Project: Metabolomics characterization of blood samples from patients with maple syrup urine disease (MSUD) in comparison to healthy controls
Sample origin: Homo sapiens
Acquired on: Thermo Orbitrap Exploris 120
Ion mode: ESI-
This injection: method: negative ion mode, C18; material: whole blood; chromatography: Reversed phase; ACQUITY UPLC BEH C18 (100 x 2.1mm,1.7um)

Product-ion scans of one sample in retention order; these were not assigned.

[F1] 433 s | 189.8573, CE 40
{189.8575, 0.122}; {161.8743, 0.142}; {145.8624, 0.154}; {143.8645, 1.000}
{132.9222, 0.043}; {115.9196, 0.050}; {61.9874, 0.248}

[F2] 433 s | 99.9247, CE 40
{99.9247, 1.000}; {83.9305, 0.007}

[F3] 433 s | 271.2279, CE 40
{271.2274, 1.000}; {226.2261, 0.098}; {225.2224, 0.577}; {212.8388, 0.111}
{154.8790, 0.141}; {152.8836, 0.158}; {96.9210, 0.236}; {94.9240, 0.969}
{92.9271, 0.422}; {61.9872, 0.071}

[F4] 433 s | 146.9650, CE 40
{61.9873, 1.000}

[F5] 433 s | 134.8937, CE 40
{134.8938, 1.000}; {99.9247, 0.047}; {78.9183, 0.006}; {61.9874, 0.020}

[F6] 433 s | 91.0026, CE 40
{80.1537, 0.953}; {73.3384, 0.956}; {57.5951, 1.000}; {57.4299, 0.901}

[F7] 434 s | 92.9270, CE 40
{92.9270, 1.000}; {84.8989, 0.006}

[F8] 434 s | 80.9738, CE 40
{80.9371, 0.008}; {80.9157, 1.000}

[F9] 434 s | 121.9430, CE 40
{121.9432, 0.042}; {61.9873, 1.000}

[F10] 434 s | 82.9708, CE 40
{82.9529, 1.000}

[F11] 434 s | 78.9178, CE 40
{78.9178, 1.000}; {78.8960, 0.007}

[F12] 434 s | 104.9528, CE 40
{73.4109, 0.908}; {64.2566, 0.970}; {58.2754, 1.000}

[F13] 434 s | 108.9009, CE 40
{108.9009, 1.000}; {96.0984, 0.107}; {53.0925, 0.092}

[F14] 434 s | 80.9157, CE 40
{80.9382, 0.008}; {80.9158, 1.000}; {80.8942, 0.006}

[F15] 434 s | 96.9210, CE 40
{96.9211, 1.000}; {78.9576, 0.152}; {70.0604, 0.043}

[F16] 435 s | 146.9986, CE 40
{61.9872, 1.000}

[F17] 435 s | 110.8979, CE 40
{110.8979, 1.000}; {102.9559, 0.122}; {92.0785, 0.122}; {68.9945, 0.279}

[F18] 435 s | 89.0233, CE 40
{89.0234, 1.000}; {71.0134, 0.046}

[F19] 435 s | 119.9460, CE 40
{61.9873, 1.000}

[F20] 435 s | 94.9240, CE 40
{94.9240, 1.000}; {79.9564, 0.008}; {78.9578, 0.021}; {67.9682, 0.007}

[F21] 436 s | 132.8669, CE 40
{132.8667, 0.316}; {116.9195, 0.136}; {115.9196, 1.000}; {100.9325, 0.155}
{99.9247, 0.176}

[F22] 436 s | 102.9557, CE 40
{102.9548, 0.710}; {74.9607, 0.742}; {61.9871, 1.000}; {50.0105, 0.483}

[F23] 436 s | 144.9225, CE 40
{61.9873, 1.000}

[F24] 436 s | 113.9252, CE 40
{113.9252, 0.312}; {99.9247, 1.000}; {97.9302, 0.102}

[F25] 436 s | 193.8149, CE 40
{160.8413, 1.000}; {158.8459, 0.092}

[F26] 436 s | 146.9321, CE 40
{61.9873, 1.000}

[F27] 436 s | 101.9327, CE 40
{101.9342, 1.000}; {95.3282, 0.065}; {74.9608, 0.106}; {50.5233, 0.058}

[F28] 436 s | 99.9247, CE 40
{99.9542, 0.007}; {99.9247, 1.000}; {99.9013, 0.014}

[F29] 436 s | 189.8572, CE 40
{189.8581, 0.139}; {161.8747, 0.106}; {145.8622, 0.185}; {143.8645, 1.000}
{61.9873, 0.262}

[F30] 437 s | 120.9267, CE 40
{61.9873, 1.000}

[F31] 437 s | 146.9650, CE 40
{61.9873, 1.000}

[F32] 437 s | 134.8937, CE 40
{134.8937, 1.000}; {99.9247, 0.043}; {78.9182, 0.008}; {61.9873, 0.030}

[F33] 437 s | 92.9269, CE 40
{92.9270, 1.000}; {81.1081, 0.006}

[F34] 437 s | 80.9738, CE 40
{80.9376, 0.008}; {80.9158, 1.000}

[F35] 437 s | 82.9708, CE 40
{62.2999, 1.000}

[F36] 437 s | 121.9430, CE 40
{121.9427, 0.046}; {61.9873, 1.000}

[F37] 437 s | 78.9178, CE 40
{78.9393, 0.010}; {78.9178, 1.000}; {78.8963, 0.006}

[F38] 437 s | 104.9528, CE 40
{80.1357, 1.000}; {57.3200, 0.849}

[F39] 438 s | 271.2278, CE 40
{271.2285, 0.784}; {226.2277, 0.061}; {225.2220, 0.426}; {212.8378, 0.084}
{154.8800, 0.162}; {152.8830, 0.219}; {96.9208, 0.216}; {94.9239, 1.000}
{92.9272, 0.449}; {61.9873, 0.104}

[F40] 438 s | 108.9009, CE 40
{108.9012, 1.000}; {97.7658, 0.074}; {80.1398, 0.067}; {74.6732, 0.071}
{58.6206, 0.071}

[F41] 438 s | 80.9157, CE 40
{80.9386, 0.007}; {80.9158, 1.000}; {80.8939, 0.006}

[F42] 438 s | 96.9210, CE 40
{96.9210, 1.000}; {80.7347, 0.039}; {80.1396, 0.055}; {78.9580, 0.192}
{78.6394, 0.041}; {71.4330, 0.046}

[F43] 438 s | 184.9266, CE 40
{184.9267, 0.666}; {61.9873, 1.000}

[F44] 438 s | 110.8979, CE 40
{110.8981, 1.000}; {68.9943, 0.213}

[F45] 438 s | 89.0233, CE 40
{89.0232, 1.000}; {71.0130, 0.045}

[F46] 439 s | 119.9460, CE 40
{61.9872, 1.000}

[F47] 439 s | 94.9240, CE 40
{94.9239, 1.000}; {79.9561, 0.023}; {78.9577, 0.020}; {63.0603, 0.014}

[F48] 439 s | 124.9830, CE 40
{80.9157, 0.449}; {78.9176, 0.281}; {66.6807, 0.181}; {61.9874, 1.000}

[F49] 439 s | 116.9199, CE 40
{101.9234, 0.075}; {100.9249, 0.385}; {99.9246, 1.000}

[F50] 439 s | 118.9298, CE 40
{61.9873, 1.000}

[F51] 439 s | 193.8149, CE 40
{193.8150, 0.043}; {160.8413, 1.000}; {158.8458, 0.102}

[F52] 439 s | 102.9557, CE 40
{92.9585, 1.000}; {65.7004, 0.643}; {65.6921, 0.688}

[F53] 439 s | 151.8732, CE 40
{151.8731, 1.000}; {124.9485, 0.145}; {123.9522, 0.149}; {118.8990, 0.093}
{110.9250, 0.959}; {108.9443, 0.164}; {107.9568, 0.072}; {94.9291, 0.191}
{92.9270, 0.081}; {78.9170, 0.062}

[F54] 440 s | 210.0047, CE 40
{61.9872, 1.000}

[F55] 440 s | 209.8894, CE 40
{61.9873, 1.000}

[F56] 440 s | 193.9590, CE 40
{160.8413, 1.000}; {158.8459, 0.094}

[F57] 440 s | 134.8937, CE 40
{134.8945, 1.000}; {99.9246, 0.046}; {61.9873, 0.009}

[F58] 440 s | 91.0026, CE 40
{84.4246, 1.000}; {71.3386, 0.937}; {52.3883, 0.867}

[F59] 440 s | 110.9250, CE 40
{110.9249, 1.000}; {58.9717, 0.018}

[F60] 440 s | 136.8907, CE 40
{136.8910, 0.410}; {110.9250, 1.000}; {94.9300, 0.272}

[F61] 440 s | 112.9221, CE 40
{112.9221, 1.000}; {107.2931, 0.021}; {97.9305, 0.047}

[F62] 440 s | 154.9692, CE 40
{112.9222, 0.046}; {61.9872, 1.000}

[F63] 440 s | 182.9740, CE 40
{61.9873, 1.000}

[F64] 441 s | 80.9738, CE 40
{80.9389, 0.007}; {80.9158, 1.000}

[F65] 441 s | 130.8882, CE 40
{130.8884, 1.000}; {115.9198, 0.006}

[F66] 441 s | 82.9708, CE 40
{70.7166, 1.000}

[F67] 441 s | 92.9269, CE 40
{92.9270, 1.000}; {80.0565, 0.032}

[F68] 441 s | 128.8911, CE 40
{128.9267, 0.017}; {128.8912, 1.000}; {128.8454, 0.006}

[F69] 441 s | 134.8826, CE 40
{99.9246, 1.000}

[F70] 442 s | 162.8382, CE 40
{162.8384, 1.000}; {135.0067, 0.007}; {61.9874, 0.008}

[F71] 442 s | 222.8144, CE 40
{222.8144, 0.057}; {130.8882, 0.466}; {129.8919, 0.086}; {128.8911, 1.000}

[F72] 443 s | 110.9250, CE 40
{110.9249, 1.000}; {68.9939, 0.012}; {68.0195, 0.010}

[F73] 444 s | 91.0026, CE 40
{88.7403, 1.000}; {80.9625, 0.855}

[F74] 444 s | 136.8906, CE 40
{136.8915, 0.112}; {110.9250, 1.000}; {94.9300, 0.267}

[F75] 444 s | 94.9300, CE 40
{79.9564, 1.000}; {52.4848, 0.554}

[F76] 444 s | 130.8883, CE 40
{130.9346, 0.007}; {130.9239, 0.013}; {130.9139, 0.012}; {130.8883, 1.000}
{130.8420, 0.007}

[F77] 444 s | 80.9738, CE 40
{69.9088, 1.000}

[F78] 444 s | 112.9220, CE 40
{112.9222, 1.000}; {97.9306, 0.031}; {68.9943, 0.018}

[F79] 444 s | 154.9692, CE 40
{61.9873, 1.000}

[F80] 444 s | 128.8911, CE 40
{128.9369, 0.008}; {128.8912, 1.000}; {128.8554, 0.012}; {128.8470, 0.005}

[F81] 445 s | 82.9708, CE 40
{58.9047, 0.975}; {57.0214, 1.000}; {54.9384, 0.838}

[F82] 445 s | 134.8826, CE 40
{134.8826, 1.000}; {99.9253, 0.057}; {92.9584, 0.021}; {92.0242, 0.020}

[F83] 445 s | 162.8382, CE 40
{162.8386, 1.000}; {147.0439, 0.012}; {137.0033, 0.027}; {136.0078, 0.024}
{135.0059, 0.202}; {134.9835, 0.012}; {120.9546, 0.033}; {104.9589, 0.017}
{92.9587, 0.033}; {76.9635, 0.011}

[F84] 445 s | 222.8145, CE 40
{222.8148, 0.048}; {138.9200, 0.126}; {130.8883, 0.454}; {129.8919, 0.079}
{128.8912, 1.000}; {110.9250, 0.081}

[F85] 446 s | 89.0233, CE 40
{89.0233, 1.000}; {72.0143, 0.030}

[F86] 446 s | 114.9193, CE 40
{114.9190, 0.577}; {104.9858, 0.090}; {103.9886, 0.188}; {102.9876, 1.000}
{99.9245, 0.932}; {88.9906, 0.101}; {87.9935, 0.074}; {86.9927, 0.405}
{70.9979, 0.136}

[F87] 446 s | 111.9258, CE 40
{111.9259, 1.000}; {80.1244, 0.123}

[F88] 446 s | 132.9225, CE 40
{116.9199, 0.172}; {115.9194, 1.000}; {104.9853, 0.180}; {100.9326, 0.181}
{99.9244, 0.169}; {92.9590, 0.150}; {92.0243, 0.083}

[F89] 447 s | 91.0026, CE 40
{72.6423, 1.000}

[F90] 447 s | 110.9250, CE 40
{110.9250, 1.000}; {107.3278, 0.016}

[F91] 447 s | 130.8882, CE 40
{130.8883, 1.000}; {115.9200, 0.015}; {103.9889, 0.010}; {102.9877, 0.042}

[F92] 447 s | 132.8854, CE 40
{132.8854, 1.000}; {115.9194, 0.034}; {107.0349, 0.005}; {104.9849, 0.010}
{100.9324, 0.005}; {99.9249, 0.007}; {92.9585, 0.005}; {92.0237, 0.006}

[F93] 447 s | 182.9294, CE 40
{182.9294, 0.503}; {61.9873, 1.000}

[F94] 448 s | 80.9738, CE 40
{51.5258, 1.000}

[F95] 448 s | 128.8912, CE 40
{128.8913, 1.000}; {102.9872, 0.019}

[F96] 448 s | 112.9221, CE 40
{112.9221, 1.000}; {102.9875, 0.218}; {86.9927, 0.080}; {70.9976, 0.036}

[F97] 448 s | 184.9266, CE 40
{184.9265, 0.617}; {61.9873, 1.000}

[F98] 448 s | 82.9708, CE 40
{80.1280, 0.916}; {59.4543, 1.000}; {59.1019, 0.812}

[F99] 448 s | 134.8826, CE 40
{99.9248, 1.000}; {92.9587, 0.390}; {92.0241, 0.575}

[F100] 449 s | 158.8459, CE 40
{158.8458, 0.287}; {132.9802, 0.055}; {131.9840, 0.151}; {130.9827, 1.000}
{115.9198, 0.050}; {114.9876, 0.185}; {102.9877, 0.330}; {86.9928, 0.197}
{70.9978, 0.096}; {61.9873, 0.419}

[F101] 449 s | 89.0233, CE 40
{89.0233, 1.000}; {87.0071, 0.021}; {84.6727, 0.020}; {71.0125, 0.037}

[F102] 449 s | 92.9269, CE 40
{92.9270, 1.000}; {90.0017, 0.056}; {56.9737, 0.046}

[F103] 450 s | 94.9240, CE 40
{94.9230, 1.000}; {78.9580, 0.184}; {52.9888, 0.073}

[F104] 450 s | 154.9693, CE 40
{126.9026, 0.044}; {112.9222, 0.050}; {61.9873, 1.000}

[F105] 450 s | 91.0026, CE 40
{90.9331, 1.000}

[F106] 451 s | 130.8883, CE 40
{130.9335, 0.007}; {130.9240, 0.017}; {130.8883, 1.000}; {130.0864, 0.006}

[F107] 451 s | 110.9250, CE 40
{110.9250, 1.000}; {87.7409, 0.015}

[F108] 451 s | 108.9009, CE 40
{108.9005, 1.000}

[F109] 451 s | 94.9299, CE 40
{79.9563, 0.297}; {78.9575, 1.000}; {71.0675, 0.233}

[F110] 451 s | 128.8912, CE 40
{128.9260, 0.017}; {128.8912, 1.000}; {128.8461, 0.007}

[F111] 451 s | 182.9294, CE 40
{182.9294, 0.546}; {61.9873, 1.000}

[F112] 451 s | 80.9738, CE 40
{50.5741, 1.000}

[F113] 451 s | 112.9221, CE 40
{112.9221, 1.000}; {110.5152, 0.020}; {102.9874, 0.030}

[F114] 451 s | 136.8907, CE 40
{136.8910, 0.196}; {110.9250, 1.000}; {94.9300, 0.271}

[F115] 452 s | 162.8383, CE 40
{162.9012, 0.005}; {162.8898, 0.011}; {162.8385, 1.000}

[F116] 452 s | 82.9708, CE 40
{78.9787, 0.764}; {64.0604, 1.000}; {61.0698, 0.750}; {56.0857, 0.851}

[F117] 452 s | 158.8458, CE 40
{158.8454, 0.565}; {131.9842, 0.111}; {130.9827, 0.895}; {115.9198, 0.099}
{114.9877, 0.141}; {102.9877, 0.260}; {100.9327, 0.089}; {86.9928, 0.150}
{70.9979, 0.077}; {61.9873, 1.000}

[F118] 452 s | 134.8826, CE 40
{99.9250, 1.000}; {92.0243, 0.291}
